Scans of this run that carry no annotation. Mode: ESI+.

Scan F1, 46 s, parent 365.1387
365.138 <100>
355.422 <7>
355.377 <9>
352.274 <9>
351.856 <8>
348.356 <8>
344.825 <9>
338.838 <7>
337.950 <10>
336.844 <13>
335.772 <11>
318.986 <10>
310.818 <7>
309.187 <8>
295.914 <7>
290.844 <8>
283.886 <9>
263.887 <8>
262.874 <8>
258.084 <9>
254.885 <12>
244.831 <8>
241.023 <8>
237.913 <10>
223.120 <8>
223.067 <7>
220.899 <9>
210.238 <7>
203.851 <7>
202.984 <8>
181.848 <9>
174.916 <9>
174.024 <7>
163.080 <12>
136.879 <11>
128.894 <7>

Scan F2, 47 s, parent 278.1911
278.193 <100>
268.994 <39>
263.010 <43>
252.084 <46>
251.083 <36>
249.041 <36>
237.026 <41>
236.967 <32>
235.990 <42>
234.924 <35>
234.154 <45>
233.160 <36>
208.105 <49>
207.061 <39>
202.087 <39>
200.032 <33>
193.040 <33>
192.061 <38>
189.040 <36>
179.108 <38>
179.081 <36>
177.087 <41>
174.982 <33>
151.074 <40>
149.157 <34>
145.035 <32>
144.064 <35>
127.075 <40>
124.999 <39>
117.092 <34>
110.070 <42>
107.083 <34>
105.073 <48>
93.070 <44>
91.075 <48>
91.060 <41>

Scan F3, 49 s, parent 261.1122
261.115 <100>
257.047 <10>
245.911 <13>
243.125 <13>
243.008 <10>
242.108 <10>
233.041 <9>
227.167 <14>
225.147 <23>
225.019 <13>
209.153 <20>
209.067 <14>
206.058 <11>
199.993 <12>
199.100 <13>
197.060 <13>
191.148 <11>
171.068 <17>
164.984 <11>
164.084 <13>
153.057 <12>
149.130 <11>
147.081 <11>
144.016 <11>
143.107 <13>
135.103 <12>
129.098 <14>
128.040 <15>
118.047 <15>
113.079 <11>
112.077 <18>
109.067 <12>
106.037 <10>
105.038 <11>
99.045 <12>
92.903 <11>

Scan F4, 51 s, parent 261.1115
261.114 <100>
243.120 <9>
243.084 <9>
243.027 <10>
240.046 <10>
238.072 <8>
226.075 <9>
225.116 <9>
225.080 <10>
219.050 <13>
217.081 <8>
209.122 <11>
209.064 <9>
207.136 <8>
204.078 <8>
196.063 <13>
195.090 <10>
194.039 <10>
191.106 <9>
189.133 <8>
185.068 <9>
183.100 <9>
183.072 <11>
181.088 <8>
173.070 <12>
169.126 <8>
169.082 <8>
166.074 <11>
161.136 <8>
143.130 <9>
132.103 <9>
121.068 <10>
118.088 <11>
105.036 <9>
101.061 <8>
81.071 <12>

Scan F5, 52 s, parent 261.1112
261.112 <100>
250.103 <12>
243.141 <10>
227.162 <11>
227.135 <10>
227.092 <9>
225.146 <10>
225.001 <8>
216.045 <10>
215.070 <7>
209.115 <7>
207.134 <9>
195.084 <12>
191.021 <9>
191.002 <8>
183.142 <7>
179.100 <10>
176.072 <8>
173.083 <13>
172.099 <8>
166.099 <7>
160.106 <7>
153.096 <7>
151.066 <13>
143.109 <7>
136.078 <8>
133.105 <11>
128.078 <10>
125.101 <9>
113.146 <7>
108.015 <9>
105.073 <9>
102.054 <8>
101.061 <8>
99.043 <11>
87.101 <13>

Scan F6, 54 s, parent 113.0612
113.062 <100>
95.049 <55>
90.931 <9>
85.066 <37>

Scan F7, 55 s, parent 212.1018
212.099 <2>
207.059 <2>
200.049 <2>
196.139 <2>
196.112 <2>
195.125 <2>
195.103 <2>
195.066 <3>
194.125 <2>
193.088 <2>
192.086 <2>
177.055 <2>
169.120 <2>
167.070 <5>
166.002 <1>
153.092 <2>
153.054 <2>
151.070 <2>
150.065 <11>
149.086 <2>
149.062 <100>
145.058 <2>
143.035 <1>
141.106 <2>
137.100 <3>
135.049 <2>
125.059 <4>
123.047 <2>
121.061 <1>
120.079 <1>
111.061 <2>
110.105 <2>
106.037 <3>
105.036 <24>
95.089 <2>
89.058 <2>

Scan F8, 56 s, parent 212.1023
212.102 <2>
201.051 <1>
195.064 <1>
194.092 <1>
193.124 <1>
191.076 <1>
177.094 <1>
173.078 <1>
165.056 <3>
162.049 <1>
153.126 <1>
152.043 <2>
151.068 <2>
151.040 <2>
150.065 <10>
149.062 <100>
148.990 <1>
144.815 <1>
141.098 <1>
135.121 <2>
135.082 <2>
133.154 <1>
125.164 <1>
123.047 <1>
119.051 <1>
110.033 <1>
108.092 <1>
106.909 <1>
106.039 <2>
105.035 <39>
99.043 <2>
97.086 <1>
95.088 <2>
95.050 <1>
93.038 <1>
81.071 <1>

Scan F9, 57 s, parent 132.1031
132.103 <100>
125.057 <21>
115.079 <74>
114.066 <15>
113.061 <84>
97.068 <26>
96.057 <20>
87.113 <28>
87.108 <19>
87.100 <40>
86.097 <40>

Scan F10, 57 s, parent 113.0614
113.062 <100>
99.927 <8>
96.055 <22>
95.057 <11>
85.071 <11>

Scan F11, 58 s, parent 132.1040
132.103 <100>
115.080 <36>
115.038 <19>
114.064 <24>
113.966 <45>
113.083 <25>
113.063 <73>
97.064 <21>
97.031 <27>
95.054 <35>
89.903 <30>
86.099 <89>

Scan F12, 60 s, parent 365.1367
365.136 <100>
363.085 <11>
347.136 <15>
304.149 <9>
299.109 <10>
299.085 <9>
285.069 <9>
283.065 <7>
278.071 <9>
250.099 <8>
249.176 <8>
249.044 <9>
247.209 <8>
237.064 <9>
236.064 <8>
233.081 <25>
231.170 <13>
217.072 <8>
211.092 <9>
209.082 <10>
205.080 <9>
195.139 <10>
194.080 <9>
192.069 <12>
184.104 <8>
184.071 <9>
176.125 <8>
171.085 <8>
167.072 <20>
167.038 <10>
163.044 <9>
157.089 <20>
154.089 <19>
149.062 <8>
126.099 <16>
85.030 <9>

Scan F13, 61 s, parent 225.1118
225.112 <100>
212.808 <17>
209.152 <16>
209.084 <30>
208.056 <17>
207.140 <36>
207.088 <14>
206.999 <14>
205.073 <19>
203.204 <20>
182.994 <13>
181.084 <15>
181.055 <15>
179.105 <16>
170.064 <27>
167.110 <15>
167.072 <14>
157.087 <15>
151.120 <22>
151.074 <16>
150.973 <13>
147.125 <14>
146.056 <19>
145.063 <15>
139.114 <18>
137.132 <16>
133.861 <22>
127.109 <32>
127.075 <14>
126.073 <18>
125.101 <15>
125.061 <14>
123.081 <25>
107.083 <13>
99.045 <40>
90.057 <20>

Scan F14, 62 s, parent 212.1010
203.091 <2>
195.065 <5>
193.125 <2>
191.084 <5>
187.007 <2>
186.059 <2>
181.101 <3>
178.064 <2>
171.107 <3>
171.065 <3>
167.071 <7>
163.041 <4>
157.019 <2>
153.096 <4>
153.056 <3>
152.045 <3>
151.042 <7>
150.063 <19>
150.030 <2>
149.062 <100>
138.091 <3>
136.078 <2>
135.080 <2>
126.947 <2>
126.069 <2>
125.060 <13>
123.082 <3>
123.044 <2>
116.997 <2>
107.050 <3>
106.061 <3>
106.040 <4>
105.057 <3>
105.035 <28>
96.014 <2>
95.883 <3>

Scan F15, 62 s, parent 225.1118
225.111 <100>
209.145 <18>
209.113 <17>
209.078 <36>
208.146 <21>
207.144 <24>
207.104 <18>
205.036 <20>
203.066 <15>
198.819 <18>
189.051 <17>
185.079 <15>
183.137 <16>
183.102 <23>
178.072 <18>
175.111 <17>
173.099 <14>
173.052 <16>
171.049 <15>
165.102 <19>
165.068 <21>
163.027 <13>
159.970 <20>
153.058 <14>
151.113 <14>
149.062 <16>
147.120 <16>
137.030 <20>
127.110 <17>
125.095 <16>
125.057 <18>
121.101 <18>
115.077 <14>
109.099 <16>
93.072 <28>
82.110 <13>

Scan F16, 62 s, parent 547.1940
545.148 <6>
502.130 <6>
437.130 <6>
415.113 <5>
413.106 <6>
401.206 <5>
401.138 <5>
387.177 <6>
387.126 <5>
369.108 <5>
366.141 <5>
359.130 <6>
358.099 <6>
338.110 <20>
337.104 <100>
315.175 <5>
309.124 <5>
303.072 <5>
298.178 <5>
287.113 <5>
285.062 <6>
274.111 <5>
263.045 <5>
257.127 <6>
257.076 <5>
234.083 <7>
233.080 <11>
215.026 <6>
213.978 <6>
211.965 <6>
184.109 <6>
182.973 <5>
170.099 <6>
155.075 <6>
105.034 <7>
98.987 <8>

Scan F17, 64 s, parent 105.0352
105.035 <100>
95.058 <9>
87.048 <10>
77.036 <15>

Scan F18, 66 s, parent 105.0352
105.036 <100>
98.894 <5>
90.020 <22>
89.023 <13>
82.053 <22>

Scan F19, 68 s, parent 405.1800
378.186 <26>
365.084 <25>
359.177 <30>
357.170 <23>
338.110 <26>
337.142 <25>
328.094 <29>
264.084 <28>
263.079 <35>
248.089 <39>
246.070 <26>
245.132 <26>
245.072 <59>
237.113 <25>
233.081 <73>
231.869 <28>
225.111 <24>
225.054 <26>
224.033 <29>
223.132 <28>
221.082 <26>
219.053 <29>
217.074 <68>
209.121 <26>
206.071 <28>
205.089 <29>
199.065 <100>
196.088 <23>
191.115 <26>
181.055 <34>
163.075 <80>
159.109 <31>
149.064 <32>
125.099 <29>
89.116 <26>
88.117 <33>

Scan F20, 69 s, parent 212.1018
195.134 <2>
195.094 <2>
195.064 <3>
193.156 <2>
191.087 <3>
177.052 <2>
171.062 <2>
167.115 <2>
167.076 <4>
165.069 <2>
164.900 <2>
163.042 <2>
153.099 <3>
153.077 <2>
151.070 <2>
150.064 <23>
149.062 <100>
143.068 <2>
142.862 <2>
135.082 <2>
135.048 <5>
126.965 <2>
125.097 <2>
122.122 <3>
110.095 <2>
109.100 <2>
109.066 <2>
108.868 <2>
107.040 <2>
106.036 <6>
105.036 <36>
100.082 <2>
95.087 <2>
95.050 <2>
79.941 <2>
77.935 <2>

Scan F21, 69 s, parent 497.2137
400.183 <3>
379.121 <3>
355.081 <4>
341.114 <3>
339.111 <13>
338.110 <21>
337.106 <100>
334.091 <3>
318.103 <4>
311.252 <3>
311.063 <4>
297.146 <4>
296.105 <4>
283.008 <4>
282.176 <3>
277.094 <4>
275.059 <3>
269.082 <4>
263.125 <3>
263.083 <4>
261.102 <9>
255.125 <4>
246.201 <3>
237.098 <3>
235.094 <4>
233.157 <3>
225.123 <3>
211.072 <4>
210.769 <3>
199.068 <3>
181.052 <3>
177.004 <3>
169.089 <4>
167.071 <5>
156.139 <3>
144.100 <5>

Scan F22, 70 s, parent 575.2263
557.164 <14>
477.087 <15>
434.094 <18>
416.069 <21>
415.163 <21>
403.083 <16>
391.050 <16>
384.103 <25>
369.110 <16>
366.147 <38>
365.142 <82>
339.120 <17>
337.104 <100>
317.101 <25>
268.040 <14>
262.162 <19>
262.111 <28>
261.963 <14>
261.112 <91>
260.921 <14>
258.065 <17>
256.996 <20>
243.945 <14>
241.128 <16>
241.073 <20>
240.128 <15>
233.091 <20>
233.020 <15>
232.041 <17>
230.050 <15>
217.048 <14>
215.061 <14>
214.872 <14>
160.987 <14>
123.047 <14>
109.102 <14>

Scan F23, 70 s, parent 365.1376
365.137 <100>
348.133 <11>
347.107 <17>
307.089 <12>
284.090 <11>
282.811 <9>
265.077 <10>
253.174 <10>
251.163 <10>
251.122 <9>
250.137 <10>
250.106 <10>
248.088 <14>
247.159 <9>
245.081 <29>
233.081 <19>
219.097 <9>
207.063 <19>
205.084 <45>
203.085 <11>
201.102 <12>
199.063 <9>
197.063 <9>
191.183 <9>
190.066 <11>
187.096 <16>
183.098 <49>
168.075 <10>
167.072 <13>
163.085 <9>
143.107 <15>
141.057 <12>
133.023 <9>
127.110 <11>
123.083 <9>
96.998 <9>

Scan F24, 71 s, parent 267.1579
267.159 <100>
257.070 <26>
249.155 <42>
247.094 <27>
247.031 <27>
236.098 <27>
231.118 <26>
229.077 <34>
229.038 <27>
214.118 <21>
211.082 <24>
207.116 <24>
203.074 <33>
201.135 <29>
197.127 <29>
193.090 <24>
188.093 <23>
183.102 <25>
177.998 <23>
169.082 <21>
167.108 <23>
167.033 <20>
153.089 <24>
149.128 <37>
149.057 <26>
139.078 <26>
136.052 <22>
135.103 <49>
132.101 <27>
131.047 <20>
127.079 <28>
125.095 <37>
110.059 <26>
105.036 <28>
99.045 <27>
85.069 <26>

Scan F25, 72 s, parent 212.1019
212.104 <5>
195.130 <2>
195.103 <2>
195.066 <4>
194.130 <2>
193.118 <2>
193.079 <3>
177.090 <2>
175.111 <2>
163.042 <2>
153.113 <3>
153.091 <4>
153.052 <2>
151.113 <5>
151.066 <3>
150.064 <14>
149.062 <100>
148.946 <2>
143.107 <2>
139.003 <2>
135.117 <5>
133.101 <2>
130.143 <2>
127.077 <2>
123.047 <3>
111.045 <2>
110.091 <2>
107.046 <2>
106.069 <2>
106.040 <4>
105.058 <2>
105.036 <31>
104.908 <2>
97.948 <2>
91.056 <2>
91.031 <2>

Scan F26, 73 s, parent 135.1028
135.104 <100>
124.034 <25>
117.092 <42>
115.047 <27>
111.039 <30>
109.106 <16>
107.048 <24>
90.063 <22>
89.059 <51>
85.957 <28>
81.069 <27>
79.056 <32>

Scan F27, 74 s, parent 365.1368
365.138 <100>
347.321 <13>
346.103 <13>
339.112 <15>
329.178 <17>
328.169 <13>
306.083 <15>
287.076 <18>
283.069 <14>
280.906 <17>
275.059 <13>
265.115 <21>
263.079 <39>
248.110 <23>
243.101 <27>
233.080 <19>
217.113 <14>
209.084 <19>
207.102 <15>
207.071 <14>
205.083 <37>
200.102 <13>
185.014 <19>
184.085 <20>
183.105 <16>
180.224 <15>
173.120 <18>
169.084 <16>
167.090 <20>
164.084 <19>
157.089 <16>
157.052 <13>
127.043 <17>
107.087 <12>
101.065 <13>
101.029 <13>

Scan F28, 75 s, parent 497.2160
495.285 <6>
460.159 <5>
459.226 <6>
449.160 <6>
371.087 <7>
339.112 <6>
338.106 <30>
337.107 <100>
325.130 <6>
324.206 <5>
315.086 <5>
315.055 <7>
312.291 <7>
295.121 <6>
291.098 <5>
277.140 <6>
262.117 <8>
262.062 <6>
261.114 <10>
259.097 <5>
255.069 <8>
249.047 <6>
247.144 <7>
229.047 <6>
226.066 <7>
223.028 <7>
215.055 <7>
211.092 <7>
183.105 <6>
182.089 <8>
181.079 <8>
160.995 <7>
157.842 <7>
143.102 <6>
141.090 <8>
124.074 <6>

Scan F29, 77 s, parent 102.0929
102.092 <100>
97.027 <15>
88.025 <37>
84.958 <13>
79.020 <17>

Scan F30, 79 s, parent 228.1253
211.138 <5>
211.098 <45>
209.153 <6>
209.121 <8>
207.085 <4>
205.179 <4>
193.124 <5>
193.087 <4>
176.080 <5>
169.122 <5>
167.144 <4>
167.070 <15>
163.113 <4>
151.115 <4>
151.073 <4>
150.067 <17>
149.142 <4>
149.061 <100>
147.122 <4>
141.090 <4>
133.097 <4>
128.114 <4>
127.080 <5>
123.076 <4>
115.100 <5>
115.079 <5>
114.093 <6>
113.060 <4>
109.100 <9>
109.073 <5>
108.081 <5>
107.085 <4>
106.970 <6>
106.073 <4>
105.121 <4>
105.034 <23>

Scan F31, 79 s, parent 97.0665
97.065 <100>
79.062 <29>
78.056 <37>

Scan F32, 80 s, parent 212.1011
205.033 <2>
202.050 <3>
196.126 <2>
196.071 <2>
195.105 <2>
195.064 <2>
193.156 <2>
181.079 <2>
176.117 <2>
175.149 <2>
171.120 <2>
167.071 <2>
165.086 <2>
154.062 <2>
153.062 <1>
151.154 <2>
151.071 <4>
151.037 <2>
150.064 <14>
149.106 <2>
149.061 <100>
148.856 <2>
142.143 <2>
141.055 <3>
135.078 <3>
134.033 <2>
123.117 <2>
123.058 <2>
123.046 <2>
111.044 <2>
109.106 <2>
108.924 <2>
107.042 <2>
106.040 <7>
105.035 <27>
99.044 <2>

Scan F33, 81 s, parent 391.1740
377.339 <9>
376.093 <8>
366.696 <10>
357.170 <9>
345.069 <9>
331.053 <7>
324.084 <7>
297.183 <11>
292.106 <11>
289.050 <8>
265.103 <10>
253.224 <11>
237.162 <8>
234.085 <37>
233.080 <100>
231.103 <9>
220.155 <8>
218.133 <7>
213.057 <9>
211.063 <8>
195.071 <8>
183.099 <9>
181.078 <10>
180.072 <9>
179.015 <8>
175.105 <7>
166.071 <11>
161.058 <7>
160.997 <9>
159.104 <8>
159.051 <12>
149.028 <17>
141.092 <11>
124.039 <9>
119.123 <7>
99.951 <10>

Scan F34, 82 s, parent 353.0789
353.081 <32>
349.094 <29>
327.115 <31>
319.146 <35>
305.110 <37>
291.027 <36>
276.099 <39>
275.056 <31>
272.107 <50>
271.075 <36>
247.040 <33>
245.113 <30>
239.131 <39>
236.141 <35>
231.197 <32>
222.778 <37>
222.026 <31>
210.085 <41>
199.097 <37>
195.067 <72>
193.101 <38>
188.068 <29>
187.031 <33>
183.101 <100>
181.088 <62>
179.066 <30>
171.034 <28>
170.117 <33>
169.082 <35>
163.042 <34>
152.097 <32>
145.051 <30>
139.041 <36>
114.094 <75>
105.034 <38>
89.062 <42>

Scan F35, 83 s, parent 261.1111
261.115 <100>
245.140 <9>
243.132 <8>
230.173 <9>
227.191 <9>
227.161 <16>
227.130 <9>
227.053 <8>
225.108 <14>
217.057 <8>
214.132 <11>
209.121 <9>
208.139 <9>
207.099 <9>
205.047 <8>
203.145 <10>
203.054 <10>
185.133 <8>
177.136 <8>
172.091 <9>
165.114 <10>
163.110 <11>
163.077 <9>
145.123 <10>
143.105 <17>
141.095 <10>
141.038 <9>
137.093 <9>
130.045 <8>
127.116 <12>
111.086 <9>
97.065 <10>
92.077 <9>
88.111 <9>
86.927 <10>
84.944 <10>

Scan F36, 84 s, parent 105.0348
105.034 <100>
80.622 <22>

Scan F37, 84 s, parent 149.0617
149.061 <100>
140.880 <1>
137.021 <2>
134.047 <1>
132.006 <1>
130.967 <2>
130.061 <1>
125.903 <1>
121.026 <2>
118.008 <2>
115.074 <1>
113.056 <2>
111.980 <2>
107.050 <2>
106.040 <2>
105.940 <1>
105.035 <23>
100.891 <1>
99.029 <1>
79.027 <1>

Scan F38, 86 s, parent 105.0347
105.035 <100>
98.997 <17>
81.033 <12>

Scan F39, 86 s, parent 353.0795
353.075 <60>
351.211 <100>
351.178 <42>
344.083 <54>
319.083 <37>
309.987 <49>
299.160 <43>
298.133 <42>
290.013 <35>
281.139 <43>
275.099 <47>
271.058 <35>
258.106 <42>
242.107 <35>
234.141 <46>
215.061 <35>
197.089 <49>
197.063 <38>
195.106 <35>
195.069 <51>
193.089 <41>
188.079 <41>
187.028 <33>
186.091 <43>
183.102 <94>
181.090 <72>
181.036 <39>
178.081 <46>
173.122 <37>
156.136 <44>
151.076 <37>
145.046 <37>
141.088 <38>
117.090 <46>
114.091 <46>
101.062 <47>

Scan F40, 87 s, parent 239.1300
235.012 <8>
234.074 <7>
232.065 <10>
229.050 <9>
223.129 <7>
223.016 <9>
222.165 <9>
222.118 <8>
220.105 <10>
219.100 <8>
218.045 <8>
207.068 <11>
195.051 <9>
193.093 <8>
183.072 <8>
182.062 <7>
179.036 <10>
177.084 <9>
171.052 <11>
165.061 <8>
164.080 <17>
163.076 <100>
162.882 <7>
161.093 <8>
160.992 <12>
151.125 <8>
151.099 <8>
139.076 <10>
135.117 <7>
134.091 <8>
133.089 <9>
117.093 <15>
106.039 <8>
105.034 <34>
99.082 <10>
92.053 <10>

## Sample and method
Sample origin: Homo sapiens
Acquired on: maXis
Preparation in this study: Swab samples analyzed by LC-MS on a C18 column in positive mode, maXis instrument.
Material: skin swab, navel
Method: C18 column, positive mode, maXis
Dataset: Surferbiome London
